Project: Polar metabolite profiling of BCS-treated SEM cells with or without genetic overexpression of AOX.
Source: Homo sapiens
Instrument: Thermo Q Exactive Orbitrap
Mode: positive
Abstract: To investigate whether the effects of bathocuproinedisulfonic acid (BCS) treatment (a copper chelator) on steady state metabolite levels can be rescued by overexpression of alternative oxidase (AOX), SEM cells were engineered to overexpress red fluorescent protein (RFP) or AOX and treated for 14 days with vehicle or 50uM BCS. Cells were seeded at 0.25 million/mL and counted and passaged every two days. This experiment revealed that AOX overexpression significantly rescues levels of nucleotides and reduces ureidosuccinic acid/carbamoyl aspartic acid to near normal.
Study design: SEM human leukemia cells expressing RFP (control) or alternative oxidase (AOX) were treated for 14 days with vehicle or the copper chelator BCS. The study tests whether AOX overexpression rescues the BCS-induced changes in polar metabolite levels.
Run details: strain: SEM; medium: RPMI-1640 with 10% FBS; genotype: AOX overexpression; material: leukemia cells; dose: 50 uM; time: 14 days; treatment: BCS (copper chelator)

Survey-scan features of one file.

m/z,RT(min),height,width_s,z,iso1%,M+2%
164.055,10.10,5.1e4,13,-,-,-
184.098,10.10,4.9e4,16,-,-,-
190.071,10.10,4.3e4,10,-,-,-
178.122,10.13,1.7e5,106,-,-,-
234.108,10.13,1.5e5,13,-,-,-
342.041,10.13,1.1e5,15,-,-,-
338.340,10.13,1.1e5,26,-,-,-
384.092,10.13,9.2e4,9,-,-,-
222.112,10.13,7.5e4,139,-,-,-
280.101,10.13,7.4e4,18,-,-,-
445.976,10.13,7.4e4,76,-,-,-
446.092,10.13,7.1e4,18,-,-,-
208.085,10.13,6.7e4,6,-,-,-
460.202,10.13,6.5e4,128,-,-,-
154.049,10.13,6.4e4,32,-,-,-
294.081,10.13,5.9e4,16,-,-,-
427.085,10.13,5.5e4,12,-,-,-
684.195,10.13,5.5e4,18,-,-,-
128.070,10.13,5.3e4,213,-,-,-
758.211,10.13,4.8e4,10,-,-,-
276.195,10.13,4.2e4,216,-,-,-
205.081,10.15,3.3e5,10,-,-,-
190.199,10.15,1.2e5,74,-,-,-
167.068,10.15,1.2e5,10,-,-,-
178.070,10.15,1.1e5,12,-,-,-
229.198,10.15,8.4e4,393,-,-,-
611.095,10.15,7.8e4,11,-,-,-
280.161,10.15,6.3e4,116,-,-,-
642.028,10.15,5.4e4,9,-,-,-
162.054,10.15,5.4e4,27,-,-,-
274.273,10.15,5.2e4,70,-,-,-
253.066,10.15,5.2e4,17,-,-,-
308.089,10.15,5.1e4,24,-,-,-
112.050,10.15,4.8e4,20,-,-,-
129.018,10.15,4.2e4,26,-,-,-
320.107,10.18,4.0e5,10,1,18,-
174.039,10.18,3.3e5,15,-,-,-
224.076,10.18,3.2e5,24,-,-,-
450.016,10.18,3.2e5,14,-,-,-
166.064,10.18,2.2e5,12,-,-,-
337.086,10.18,1.9e5,20,-,-,-
337.029,10.18,1.2e5,17,-,-,-
156.029,10.18,1.0e5,16,-,-,-
315.057,10.18,9.4e4,11,-,-,-
235.056,10.18,8.8e4,23,-,-,-
181.083,10.18,7.9e4,12,-,-,-
436.064,10.18,6.3e4,13,-,-,-
129.066,10.18,5.9e4,44,-,-,-
200.128,10.18,5.5e4,140,-,-,-
209.076,10.18,5.0e4,32,-,-,-
249.184,10.18,5.0e4,471,-,-,-
138.091,10.18,4.7e4,479,-,-,-
164.143,10.18,4.4e4,79,-,-,-
153.065,10.18,4.3e4,66,-,-,-
89.071,10.18,4.3e4,9,-,-,-
660.039,10.18,4.2e4,8,-,-,-
190.034,10.18,4.0e4,12,-,-,-
127.050,10.18,3.9e4,73,-,-,-
141.040,10.20,2.5e5,14,-,-,-
323.106,10.20,1.8e5,15,-,-,-
208.044,10.20,1.0e5,18,-,-,-
212.043,10.20,9.2e4,8,-,-,-
348.068,10.20,8.9e4,20,-,-,-
506.012,10.20,7.1e4,11,-,-,-
708.504,10.20,6.1e4,27,-,-,-
128.034,10.20,6.0e4,12,-,-,-
116.107,10.20,5.8e4,143,-,-,-
239.065,10.20,5.8e4,26,-,-,-
96.044,10.20,5.0e4,74,-,-,-
97.028,10.20,4.9e4,9,-,-,-
491.031,10.20,4.8e4,8,-,-,-
158.117,10.20,4.3e4,462,-,-,-
132.029,10.20,4.2e4,7,-,-,-
791.146,10.20,4.1e4,9,-,-,-
186.148,10.20,3.4e4,238,-,-,-
191.066,10.23,5.2e5,18,1,9,-
186.062,10.23,3.4e5,14,-,-,-
230.065,10.23,3.0e5,15,-,-,-
168.065,10.23,1.5e5,12,-,-,-
451.117,10.23,1.4e5,11,-,-,-
173.055,10.23,9.1e4,29,-,-,-
112.039,10.23,8.6e4,58,-,-,-
680.472,10.23,5.4e4,167,-,-,-
227.183,10.23,5.2e4,135,-,-,-
304.065,10.23,5.2e4,20,-,-,-
248.076,10.23,4.7e4,24,-,-,-
152.056,10.23,4.4e4,12,-,-,-
287.086,10.23,4.2e4,9,-,-,-
312.113,10.23,3.8e4,14,-,-,-
277.199,10.23,3.6e4,461,-,-,-
228.122,10.23,3.5e4,81,-,-,-
138.055,10.25,5.8e5,12,-,-,-
319.075,10.25,2.3e5,21,-,-,-
405.007,10.25,1.9e5,12,-,-,-
422.034,10.25,1.7e5,12,-,-,-
260.052,10.25,1.2e5,9,-,-,-
625.109,10.25,9.4e4,12,-,-,-
965.092,10.25,7.9e4,9,-,-,-
301.065,10.25,7.4e4,18,-,-,-
174.997,10.25,5.7e4,35,-,-,-
325.075,10.25,5.1e4,11,-,-,-
160.060,10.25,4.8e4,80,-,-,-
307.064,10.25,3.9e4,18,-,-,-
365.103,10.25,3.8e4,34,-,-,-
630.065,10.28,5.5e5,14,1,19,-
360.112,10.28,1.3e5,17,-,-,-
298.077,10.28,1.2e5,12,-,-,-
322.075,10.28,1.2e5,21,-,-,-
322.015,10.28,8.4e4,29,-,-,-
255.064,10.28,8.0e4,11,-,-,-
126.055,10.28,7.0e4,27,-,-,-
157.133,10.28,4.5e4,219,-,-,-
426.988,10.28,4.4e4,8,-,-,-
313.174,10.28,3.4e4,38,-,-,-
136.061,10.30,4.5e5,59,1,6,-
350.070,10.30,3.1e5,35,1,14,-
88.112,10.30,2.4e5,92,-,-,-
144.065,10.30,2.3e5,14,-,-,-
365.066,10.30,2.0e5,23,-,-,-
615.148,10.30,1.8e5,9,-,-,-
652.048,10.30,1.4e5,15,-,-,-
255.008,10.30,1.3e5,27,-,-,-
324.057,10.30,1.1e5,12,-,-,-
721.500,10.30,8.9e4,146,-,-,-
141.138,10.30,8.9e4,499,-,-,-
646.039,10.30,5.8e4,9,-,-,-
760.575,10.30,3.7e4,12,-,-,-
152.016,10.30,3.6e4,61,-,-,-
162.112,10.30,3.5e4,21,-,-,-
340.026,10.33,5.0e5,38,1,12,-
212.164,10.33,5.1e4,423,-,-,-
279.092,10.33,4.6e4,395,-,-,-
276.118,10.35,1.2e5,26,-,-,-
284.196,10.35,1.1e5,32,-,-,-
248.123,10.35,1.0e5,18,-,-,-
351.041,10.35,5.3e4,8,-,-,-
141.018,10.35,5.3e4,39,-,-,-
236.997,10.35,4.4e4,26,-,-,-
156.987,10.35,3.5e4,20,-,-,-
779.062,10.38,4.0e4,8,-,-,-
291.081,10.38,3.8e4,9,-,-,-
757.079,10.40,2.3e5,11,1,26,-
235.092,10.40,7.1e4,21,-,-,-
597.997,10.40,6.8e4,26,-,-,-
209.003,10.43,1.5e5,14,-,-,-
252.992,10.43,1.0e5,12,-,-,-
414.074,10.43,6.1e4,11,-,-,-
347.165,10.43,5.5e4,11,-,-,-
363.051,10.43,4.7e4,15,-,-,-
321.091,10.45,4.7e5,8,-,-,-
278.086,10.45,4.0e5,6,-,-,-
277.102,10.45,3.2e5,6,-,-,-
295.112,10.45,1.4e5,32,-,-,-
296.096,10.45,1.2e5,20,-,-,-
257.076,10.45,9.7e4,36,-,-,-
260.075,10.45,8.7e4,30,-,-,-
206.065,10.45,8.6e4,38,-,-,-
365.080,10.45,5.9e4,20,-,-,-
289.054,10.45,5.5e4,21,-,-,-
318.078,10.45,4.9e4,34,-,-,-
213.048,10.45,3.4e4,15,-,-,-
104.107,10.48,1.8e5,23,-,-,-
324.091,10.48,1.2e5,8,-,-,-
368.080,10.48,1.1e5,37,-,-,-
332.059,10.48,1.0e5,35,-,-,-
164.103,10.48,9.0e4,9,-,-,-
187.071,10.48,7.4e4,12,-,-,-
204.134,10.48,4.8e4,11,-,-,-
274.974,10.48,4.2e4,11,-,-,-
204.050,10.48,3.8e4,9,-,-,-
137.045,10.51,9.0e4,12,-,-,-
371.034,10.51,5.3e4,8,-,-,-
268.102,10.51,4.0e4,20,-,-,-
390.062,10.53,2.1e5,34,1,17,-
349.052,10.53,1.4e5,11,-,-,-
232.140,10.53,1.2e5,14,-,-,-
129.138,10.53,1.1e5,21,-,-,-
164.008,10.53,8.6e4,12,-,-,-
146.165,10.56,4.2e5,18,1,7,-
221.003,10.56,5.9e4,12,-,-,-
243.058,10.56,3.9e4,6,-,-,-
220.003,10.56,3.6e4,11,-,-,-
142.026,10.58,2.4e5,17,-,-,-
221.076,10.58,2.0e5,15,-,-,-
243.964,10.58,5.4e4,15,-,-,-
89.107,10.63,6.9e4,32,-,-,-
157.080,10.63,4.7e4,35,-,-,-
164.091,10.63,4.5e4,40,-,-,-
196.126,10.63,3.5e4,430,-,-,-
245.112,10.66,9.9e4,9,-,-,-
262.102,10.66,9.6e4,32,1,29,-
234.076,10.68,3.2e5,15,-,-,-
335.072,10.68,2.8e5,11,-,-,-
270.147,10.68,1.5e5,17,-,-,-
314.073,10.68,1.4e5,11,-,-,-
261.120,10.68,9.3e4,17,-,-,-
357.054,10.68,8.7e4,9,-,-,-
244.066,10.68,8.0e4,14,-,-,-
164.084,10.68,6.9e4,32,-,-,-
250.050,10.68,6.3e4,29,-,-,-
386.990,10.68,5.5e4,9,-,-,-
354.037,10.68,5.1e4,14,-,-,-
70.065,10.68,4.8e4,12,-,-,-
307.025,10.68,4.2e4,11,-,-,-
184.139,10.68,4.0e4,14,-,-,-
684.194,10.68,3.6e4,446,-,-,-
182.027,10.68,3.5e4,26,-,-,-
409.109,10.68,3.5e4,8,-,-,-
232.042,10.71,4.1e5,14,-,-,-
281.029,10.71,2.4e5,11,-,-,-
290.145,10.71,2.0e5,11,-,-,-
248.087,10.71,1.8e5,12,-,-,-
214.032,10.71,1.6e5,14,-,-,-
230.026,10.71,1.5e5,12,-,-,-
337.030,10.71,1.4e5,11,-,-,-
184.065,10.71,1.3e5,11,-,-,-
283.018,10.71,1.3e5,11,-,-,-
475.093,10.71,1.2e5,11,-,-,-
243.026,10.71,1.1e5,12,-,-,-
391.100,10.71,8.6e4,8,-,-,-
383.114,10.71,7.8e4,6,-,-,-
297.002,10.71,5.9e4,8,-,-,-
319.159,10.71,5.9e4,11,-,-,-
285.093,10.71,5.6e4,20,-,-,-
365.008,10.71,5.2e4,9,-,-,-
246.000,10.71,4.8e4,14,-,-,-
110.071,10.71,4.4e4,52,-,-,-
219.133,10.71,4.4e4,6,-,-,-
134.027,10.71,4.2e4,8,-,-,-
347.057,10.74,7.8e4,23,-,-,-
338.075,10.74,7.8e4,9,-,-,-
387.069,10.74,7.0e4,9,-,-,-
386.094,10.74,6.2e4,9,-,-,-
339.101,10.74,5.7e4,14,-,-,-
868.129,10.74,5.5e4,9,-,-,-
398.991,10.74,4.6e4,9,-,-,-
155.045,10.74,4.4e4,32,-,-,-
299.036,10.76,2.7e5,11,1,12,-
184.048,10.76,2.4e5,11,-,-,-
369.051,10.76,1.3e5,11,-,-,-
257.076,10.76,1.1e5,14,-,-,-
347.070,10.76,1.1e5,24,-,-,-
315.010,10.76,8.7e4,9,-,-,-
301.015,10.76,5.8e4,12,-,-,-
294.081,10.76,5.3e4,24,-,-,-
321.091,10.79,5.2e5,6,-,-,-
278.086,10.79,3.8e5,8,-,-,-
249.107,10.79,3.8e5,6,-,-,-
277.102,10.79,3.7e5,6,-,-,-
216.086,10.79,2.8e5,6,-,-,-
303.081,10.79,1.7e5,8,-,-,-
170.057,10.79,1.4e5,14,-,-,-
319.075,10.79,1.4e5,8,-,-,-
154.074,10.79,1.3e5,12,-,-,-
277.054,10.79,1.3e5,12,-,-,-
247.092,10.79,1.3e5,9,-,-,-
430.089,10.79,1.2e5,12,-,-,-
213.087,10.79,1.1e5,9,-,-,-
259.092,10.79,1.0e5,14,-,-,-
233.076,10.79,8.2e4,15,-,-,-
185.091,10.79,7.0e4,17,-,-,-
262.138,10.79,6.2e4,12,-,-,-
273.071,10.79,5.5e4,11,-,-,-
167.081,10.79,4.8e4,47,-,-,-
329.060,10.79,4.8e4,17,-,-,-
306.081,10.79,4.6e4,17,-,-,-
221.003,10.79,4.4e4,6,-,-,-
89.071,10.79,3.5e4,287,-,-,-
304.160,10.81,4.6e4,11,-,-,-
142.948,10.84,1.2e5,17,-,-,-
322.111,10.84,1.1e5,12,-,-,-
342.101,10.84,3.7e4,32,-,-,-
389.128,10.89,8.7e4,12,-,-,-
171.005,10.89,4.0e4,11,-,-,-
447.065,10.91,3.2e5,11,1,14,-
324.057,10.91,1.6e5,11,-,-,-
346.039,10.91,5.9e4,9,-,-,-
469.047,10.91,4.9e4,9,-,-,-
112.050,10.91,3.7e4,8,-,-,-
436.930,10.91,3.7e4,11,-,-,-
252.992,10.94,4.0e5,12,-,-,-
164.128,10.94,1.1e5,34,-,-,-
261.071,10.94,6.0e4,11,-,-,-
457.302,10.94,5.6e4,72,-,-,-
196.982,10.94,4.5e4,12,-,-,-
291.082,10.94,4.1e4,14,-,-,-
181.008,10.97,2.5e5,14,-,-,-
340.085,10.97,2.5e5,14,-,-,-
482.995,10.97,9.6e4,12,-,-,-
268.966,10.97,7.6e4,12,-,-,-
414.949,10.97,6.0e4,11,-,-,-
392.967,10.97,5.3e4,9,-,-,-
304.065,10.97,4.7e4,14,-,-,-
395.997,10.97,3.9e4,8,-,-,-
410.071,10.97,3.5e4,9,-,-,-
273.036,10.99,3.7e5,15,1,8,-
367.095,10.99,2.8e5,34,1,13,-
389.078,10.99,2.3e5,12,-,-,-
313.028,10.99,1.1e5,15,-,-,-
205.081,10.99,8.1e4,12,-,-,-
468.998,10.99,7.1e4,9,-,-,-
165.051,10.99,6.5e4,23,-,-,-
489.083,10.99,6.0e4,23,-,-,-
208.045,10.99,5.3e4,12,-,-,-
360.138,10.99,4.9e4,12,-,-,-
461.000,10.99,4.5e4,9,-,-,-
476.978,10.99,4.3e4,8,-,-,-
291.047,10.99,3.7e4,9,-,-,-
246.984,11.02,3.1e5,11,-,-,-
313.065,11.02,2.1e5,12,-,-,-
442.061,11.02,2.0e5,9,-,-,-
447.017,11.02,1.5e5,8,-,-,-
331.075,11.02,1.4e5,15,-,-,-
349.086,11.02,1.4e5,15,-,-,-
337.030,11.02,1.4e5,14,-,-,-
303.081,11.02,1.1e5,12,-,-,-
334.075,11.02,9.2e4,11,-,-,-
454.996,11.02,7.8e4,9,-,-,-
462.991,11.02,6.5e4,9,-,-,-
200.041,11.02,5.4e4,15,-,-,-
441.064,11.02,5.1e4,6,-,-,-
276.070,11.02,5.0e4,12,-,-,-
366.064,11.02,4.4e4,37,-,-,-
319.019,11.02,3.9e4,11,-,-,-
364.097,11.02,3.9e4,32,-,-,-
333.043,11.02,3.7e4,12,-,-,-
365.080,11.04,5.3e5,17,1,14,-
190.034,11.04,6.5e4,14,-,-,-
160.075,11.04,6.3e4,47,-,-,-
225.071,11.04,5.6e4,14,-,-,-
254.086,11.07,6.0e4,14,-,-,-
260.196,11.07,4.6e4,15,-,-,-
611.019,11.07,4.4e4,14,-,-,-
589.041,11.09,1.6e5,15,1,19,-
759.966,11.09,1.3e5,24,1,35,18
649.926,11.09,3.7e4,18,-,-,-
737.989,11.12,5.6e5,15,1,33,19
627.943,11.12,2.1e5,18,1,30,16
753.961,11.12,1.1e5,18,-,-,-
567.058,11.12,7.9e4,11,-,-,-
507.961,11.12,4.6e4,17,-,-,-
381.080,11.12,4.1e4,17,-,-,-
775.944,11.12,3.9e4,20,-,-,-
212.105,11.12,3.5e4,12,-,-,-
422.034,11.14,5.3e5,12,1,10,-
546.998,11.14,1.5e5,12,1,22,-
567.966,11.14,1.3e5,20,-,-,-
746.093,11.14,9.0e4,12,-,-,-
97.991,11.14,8.5e4,35,-,-,-
97.028,11.14,7.9e4,11,-,-,-
911.998,11.14,6.8e4,9,-,-,-
97.027,11.14,6.1e4,15,-,-,-
545.953,11.14,5.9e4,20,-,-,-
586.973,11.14,5.1e4,15,-,-,-
525.028,11.14,4.7e4,12,-,-,-
589.006,11.17,2.6e5,14,1,26,17
348.068,11.17,2.1e5,23,-,-,-
508.031,11.17,7.3e4,14,-,-,-
281.098,11.17,4.0e4,40,-,-,-
382.076,11.19,1.3e5,18,-,-,-
551.952,11.19,1.2e5,24,1,38,23
139.018,11.19,1.1e5,80,-,-,-
508.015,11.19,1.0e5,9,-,-,-
426.989,11.19,5.4e4,15,-,-,-
484.128,11.19,4.0e4,44,-,-,-
130.122,11.19,3.7e4,139,-,-,-
391.042,11.22,2.4e5,15,1,13,-
176.037,11.22,4.6e4,11,-,-,-
589.949,11.24,5.5e4,24,-,-,-
266.087,11.24,4.6e4,55,-,-,-
364.063,11.27,6.5e4,11,-,-,-
159.040,11.27,5.2e4,9,-,-,-
395.997,11.27,4.2e4,15,-,-,-
538.082,11.27,4.0e4,9,-,-,-
177.050,11.30,3.3e5,11,-,-,-
134.045,11.30,2.7e5,11,-,-,-
303.046,11.30,2.5e5,18,-,-,-
343.038,11.30,5.2e4,14,-,-,-
321.056,11.30,3.6e4,6,-,-,-
199.032,11.32,4.0e5,11,1,6,-
175.180,11.32,9.1e4,28,-,-,-
215.006,11.32,3.7e4,8,-,-,-
450.017,11.32,3.6e4,37,-,-,-
362.118,11.37,3.4e5,12,1,14,-
319.112,11.37,9.1e4,11,-,-,-
375.112,11.40,1.0e5,11,-,-,-
744.078,11.40,6.2e4,9,-,-,-
377.164,11.40,3.6e4,101,-,-,-
175.144,11.42,1.3e5,14,-,-,-
451.117,11.42,3.7e4,14,-,-,-
365.067,11.42,3.6e4,17,-,-,-
148.060,11.45,5.9e5,15,1,6,-
343.052,11.45,5.5e5,12,1,12,9
470.078,11.45,1.7e5,11,1,18,-
330.028,11.45,4.9e4,35,-,-,-
597.997,11.45,4.5e4,20,-,-,-
277.102,11.47,6.1e5,9,1,12,-
631.165,11.47,2.6e5,8,1,24,-
363.149,11.47,1.2e5,9,-,-,-
287.086,11.47,8.1e4,11,-,-,-
